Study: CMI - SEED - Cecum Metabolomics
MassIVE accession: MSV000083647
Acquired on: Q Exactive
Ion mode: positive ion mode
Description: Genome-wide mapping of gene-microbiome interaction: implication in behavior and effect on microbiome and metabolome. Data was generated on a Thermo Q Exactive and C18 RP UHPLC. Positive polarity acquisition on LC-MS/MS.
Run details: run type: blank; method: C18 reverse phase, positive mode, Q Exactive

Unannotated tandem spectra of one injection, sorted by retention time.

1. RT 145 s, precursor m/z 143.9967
MZ = { 78.997, 84.960, 97.008, 102.013, 102.970, 120.023, 121.966, 122.019 };
y = { 8, 100, 28, 9, 23, 79, 19, 88 };

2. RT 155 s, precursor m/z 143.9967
MZ = { 60.958, 78.997, 84.960, 97.007, 102.013, 102.970, 120.023, 121.966, 122.019 };
y = { 4, 10, 98, 36, 8, 16, 89, 30, 100 };

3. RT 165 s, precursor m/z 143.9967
MZ = { 78.997, 84.960, 97.008, 102.013, 102.970, 120.023, 121.966, 122.019 };
y = { 8, 95, 40, 9, 19, 98, 29, 100 };

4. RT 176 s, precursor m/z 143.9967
MZ = { 62.929, 78.997, 84.960, 97.007, 102.013, 102.970, 120.023, 121.966, 122.019 };
y = { 5, 10, 74, 28, 7, 11, 85, 27, 100 };

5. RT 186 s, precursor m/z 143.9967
MZ = { 60.958, 78.997, 79.018, 84.960, 97.007, 102.970, 120.023, 121.966, 122.019 };
y = { 7, 7, 11, 81, 30, 9, 84, 35, 100 };

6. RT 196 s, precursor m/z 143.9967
MZ = { 60.958, 78.997, 79.018, 84.960, 97.008, 102.013, 102.970, 120.023, 120.981, 121.966, 122.019 };
y = { 7, 7, 10, 72, 26, 7, 11, 81, 5, 34, 100 };

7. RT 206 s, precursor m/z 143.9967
MZ = { 60.958, 62.930, 78.997, 79.018, 84.960, 97.007, 102.013, 102.970, 120.023, 121.966, 122.019 };
y = { 9, 7, 7, 10, 67, 25, 8, 10, 65, 36, 100 };

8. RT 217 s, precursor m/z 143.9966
MZ = { 60.958, 84.960, 97.008, 102.013, 102.970, 120.023, 121.966, 122.019 };
y = { 8, 79, 20, 7, 11, 65, 35, 100 };

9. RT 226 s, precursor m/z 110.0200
MZ = { 67.054, 81.070, 87.004, 93.045 };
y = { 10, 9, 100, 9 };

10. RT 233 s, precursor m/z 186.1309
MZ = { 84.960, 88.022, 93.036, 163.115, 170.929, 186.127 };
y = { 20, 40, 9, 11, 10, 100 };

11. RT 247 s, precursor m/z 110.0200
MZ = { 67.054, 69.045, 87.004, 96.009 };
y = { 10, 6, 100, 9 };

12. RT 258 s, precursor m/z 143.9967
MZ = { 60.958, 62.929, 79.018, 84.960, 88.023, 97.007, 102.970, 103.955, 120.023, 121.966, 122.019 };
y = { 8, 10, 19, 56, 7, 18, 8, 7, 51, 61, 100 };

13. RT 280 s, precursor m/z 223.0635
MZ = { 52.993, 130.165, 141.959, 159.968, 223.063 };
y = { 18, 18, 27, 27, 100 };

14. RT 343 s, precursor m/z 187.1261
MZ = { 56.006, 83.086, 88.022, 116.107, 187.123 };
y = { 4, 11, 36, 7, 100 };

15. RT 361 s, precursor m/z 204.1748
MZ = { 72.937, 113.964, 131.974, 204.175 };
y = { 7, 100, 34, 36 };

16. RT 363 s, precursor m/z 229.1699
MZ = { 132.001, 229.170 };
y = { 7, 100 };

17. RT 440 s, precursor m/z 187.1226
MZ = { 55.950, 67.926, 88.021, 122.964, 177.146, 187.123 };
y = { 2, 2, 11, 4, 2, 100 };

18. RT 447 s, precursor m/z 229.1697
MZ = { 228.175, 228.233, 229.169, 229.236 };
y = { 6, 14, 100, 3 };

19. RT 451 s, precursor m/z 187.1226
MZ = { 88.022, 88.870, 103.002, 122.964, 187.123 };
y = { 16, 2, 2, 5, 100 };

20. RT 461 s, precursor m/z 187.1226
MZ = { 69.015, 83.085, 88.022, 112.989, 122.964, 187.122 };
y = { 1, 2, 12, 2, 8, 100 };

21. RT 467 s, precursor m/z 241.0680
MZ = { 201.173 };
y = { 100 };

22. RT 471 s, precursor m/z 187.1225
MZ = { 83.086, 88.021, 122.964, 145.980, 184.201, 187.122 };
y = { 2, 9, 9, 2, 1, 100 };

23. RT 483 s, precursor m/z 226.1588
MZ = { 69.070, 90.976, 132.980, 212.784, 226.159 };
y = { 7, 51, 6, 6, 100 };

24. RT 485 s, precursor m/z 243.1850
MZ = { 131.029, 147.014, 243.185 };
y = { 5, 6, 100 };

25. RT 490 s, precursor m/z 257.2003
MZ = { 87.977, 162.918, 173.988, 257.202 };
y = { 13, 7, 11, 100 };

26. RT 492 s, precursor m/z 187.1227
MZ = { 75.012, 83.085, 88.022, 106.879, 122.964, 154.954, 155.893, 187.123 };
y = { 1, 1, 8, 1, 6, 2, 1, 100 };

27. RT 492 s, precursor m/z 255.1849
MZ = { 65.894, 65.908, 77.057, 82.972, 255.186 };
y = { 6, 6, 6, 6, 100 };

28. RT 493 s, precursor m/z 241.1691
MZ = { 72.996, 169.898, 201.256, 203.200, 223.086, 241.170 };
y = { 6, 5, 5, 5, 5, 100 };

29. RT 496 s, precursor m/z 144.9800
MZ = { 62.929, 103.956, 121.966, 144.982 };
y = { 22, 12, 100, 4 };

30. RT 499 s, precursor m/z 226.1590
MZ = { 69.070, 77.947, 90.976, 106.088, 166.824, 226.159 };
y = { 9, 4, 54, 4, 6, 100 };

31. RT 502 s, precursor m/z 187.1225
MZ = { 61.070, 88.021, 122.965, 172.099, 187.122 };
y = { 1, 7, 7, 2, 100 };

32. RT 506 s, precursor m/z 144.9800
MZ = { 62.929, 103.955, 121.966, 144.982 };
y = { 23, 15, 100, 5 };

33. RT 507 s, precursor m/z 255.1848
MZ = { 156.176, 188.007, 247.229, 255.186 };
y = { 5, 5, 5, 100 };

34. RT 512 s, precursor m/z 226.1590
MZ = { 51.008, 83.932, 84.118, 90.976, 92.906, 184.889, 226.159 };
y = { 3, 3, 3, 33, 3, 6, 100 };

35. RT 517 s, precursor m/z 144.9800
MZ = { 62.929, 103.955, 121.966 };
y = { 18, 12, 100 };

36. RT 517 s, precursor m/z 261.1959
MZ = { 246.942, 261.196 };
y = { 7, 100 };

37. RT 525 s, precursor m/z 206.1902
MZ = { 113.964, 114.965, 115.964, 131.974, 133.974, 148.112, 162.127, 165.990, 184.001, 206.190 };
y = { 21, 7, 56, 6, 15, 10, 9, 4, 5, 100 };

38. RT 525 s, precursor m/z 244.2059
MZ = { 145.956, 184.858, 201.138, 244.208 };
y = { 7, 7, 7, 100 };

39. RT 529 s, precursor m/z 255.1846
MZ = { 70.066, 79.042, 163.837, 201.930, 255.185 };
y = { 3, 3, 3, 3, 100 };

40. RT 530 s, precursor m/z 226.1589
MZ = { 69.070, 69.094, 90.977, 180.015, 184.889, 226.159 };
y = { 4, 2, 20, 3, 10, 100 };

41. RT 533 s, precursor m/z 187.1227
MZ = { 83.086, 88.022, 122.964, 146.096, 187.122 };
y = { 1, 5, 5, 1, 100 };

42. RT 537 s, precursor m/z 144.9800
MZ = { 62.929, 103.955, 121.966, 144.982 };
y = { 21, 14, 100, 4 };

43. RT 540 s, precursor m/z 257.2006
MZ = { 87.977, 226.117, 257.201 };
y = { 5, 3, 100 };

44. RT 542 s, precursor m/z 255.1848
MZ = { 68.977, 120.080, 255.185 };
y = { 2, 2, 100 };

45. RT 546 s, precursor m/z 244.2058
MZ = { 51.991, 172.942, 195.243, 244.208 };
y = { 4, 5, 5, 100 };

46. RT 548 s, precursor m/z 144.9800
MZ = { 62.929, 103.955, 121.966 };
y = { 19, 13, 100 };

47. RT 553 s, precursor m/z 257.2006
MZ = { 55.920, 138.853, 257.201 };
y = { 2, 3, 100 };

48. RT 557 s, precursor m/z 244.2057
MZ = { 77.006, 115.951, 153.880, 237.063, 244.207 };
y = { 5, 6, 6, 6, 100 };

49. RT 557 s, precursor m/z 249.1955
MZ = { 248.238, 249.141, 249.196, 249.237 };
y = { 14, 8, 100, 12 };

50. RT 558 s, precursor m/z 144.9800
MZ = { 62.929, 103.955, 121.966, 144.982 };
y = { 21, 13, 100, 4 };

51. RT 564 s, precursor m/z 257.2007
MZ = { 79.003, 95.065, 175.901, 257.201 };
y = { 4, 3, 4, 100 };

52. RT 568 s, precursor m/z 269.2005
MZ = { 115.130, 119.908, 200.137, 242.240, 269.202 };
y = { 6, 5, 5, 6, 100 };

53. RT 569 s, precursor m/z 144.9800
MZ = { 62.929, 103.955, 121.966 };
y = { 20, 12, 100 };

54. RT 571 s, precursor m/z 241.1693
MZ = { 69.998, 84.121, 241.169 };
y = { 2, 3, 100 };

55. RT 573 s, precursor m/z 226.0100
MZ = { 59.038, 69.070, 91.054, 152.813 };
y = { 57, 94, 100, 69 };

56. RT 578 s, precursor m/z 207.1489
MZ = { 115.964, 133.975, 148.112, 165.991, 184.002, 207.149 };
y = { 100, 27, 7, 7, 11, 22 };

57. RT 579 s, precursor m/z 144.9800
MZ = { 62.929, 103.955, 120.965, 121.966, 144.982 };
y = { 20, 15, 7, 100, 4 };

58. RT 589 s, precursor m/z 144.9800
MZ = { 62.929, 103.955, 121.966 };
y = { 18, 11, 100 };

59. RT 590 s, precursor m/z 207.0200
MZ = { 115.964, 133.974, 184.001 };
y = { 100, 27, 8 };

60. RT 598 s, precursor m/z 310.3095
MZ = { 129.933, 142.954, 160.965, 172.952, 197.063, 246.976, 264.987, 275.714, 310.308 };
y = { 5, 4, 7, 4, 4, 31, 18, 4, 100 };

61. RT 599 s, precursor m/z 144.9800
MZ = { 62.929, 103.955, 121.966 };
y = { 20, 16, 100 };

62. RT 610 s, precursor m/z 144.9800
MZ = { 62.929, 103.955, 121.966, 144.983 };
y = { 19, 14, 100, 5 };

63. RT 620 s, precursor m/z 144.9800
MZ = { 62.929, 103.955, 121.966, 144.982 };
y = { 18, 13, 100, 4 };

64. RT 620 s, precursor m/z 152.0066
MZ = { 68.074, 69.994, 88.004, 89.002, 97.009, 100.014, 115.964, 133.974 };
y = { 8, 11, 100, 14, 59, 12, 15, 16 };

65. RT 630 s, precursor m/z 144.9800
MZ = { 62.929, 103.956, 121.966 };
y = { 18, 13, 100 };

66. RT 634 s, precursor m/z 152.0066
MZ = { 65.037, 68.050, 88.004, 89.002, 97.010, 109.015, 115.964 };
y = { 8, 8, 100, 12, 47, 11, 22 };

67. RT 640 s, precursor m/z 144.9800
MZ = { 62.929, 103.956, 121.966 };
y = { 20, 14, 100 };

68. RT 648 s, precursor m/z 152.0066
MZ = { 68.050, 88.004, 97.010, 98.007, 100.014, 115.964 };
y = { 8, 100, 49, 13, 36, 12 };

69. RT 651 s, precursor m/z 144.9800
MZ = { 62.929, 103.956, 121.966 };
y = { 21, 16, 100 };

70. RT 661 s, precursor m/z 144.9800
MZ = { 62.929, 103.955, 121.966 };
y = { 20, 15, 100 };

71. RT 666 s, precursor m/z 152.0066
MZ = { 88.004, 97.009, 102.907, 114.102, 115.964 };
y = { 100, 43, 13, 13, 14 };

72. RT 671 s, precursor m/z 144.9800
MZ = { 62.929, 103.955, 121.966 };
y = { 18, 15, 100 };

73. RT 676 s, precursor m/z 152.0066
MZ = { 88.004, 97.010, 124.144 };
y = { 100, 71, 14 };

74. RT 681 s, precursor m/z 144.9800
MZ = { 62.929, 103.955, 121.966 };
y = { 17, 11, 100 };

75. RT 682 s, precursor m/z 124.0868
MZ = { 83.061, 124.087 };
y = { 3, 100 };

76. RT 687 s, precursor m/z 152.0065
MZ = { 53.009, 59.074, 85.874, 88.004, 89.002, 92.935, 97.010, 115.964 };
y = { 6, 7, 9, 100, 12, 10, 19, 13 };

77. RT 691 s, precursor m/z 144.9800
MZ = { 62.929, 103.955, 121.966 };
y = { 19, 16, 100 };

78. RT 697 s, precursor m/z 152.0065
MZ = { 52.081, 68.050, 82.117, 88.004, 97.010, 100.014, 109.015, 115.964, 128.037, 133.975 };
y = { 9, 10, 9, 100, 55, 17, 11, 17, 10, 12 };

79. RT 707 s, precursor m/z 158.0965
MZ = { 90.977, 158.096 };
y = { 100, 51 };

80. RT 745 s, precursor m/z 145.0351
MZ = { 84.960, 97.008, 121.966, 122.019, 126.955 };
y = { 12, 8, 16, 100, 5 };
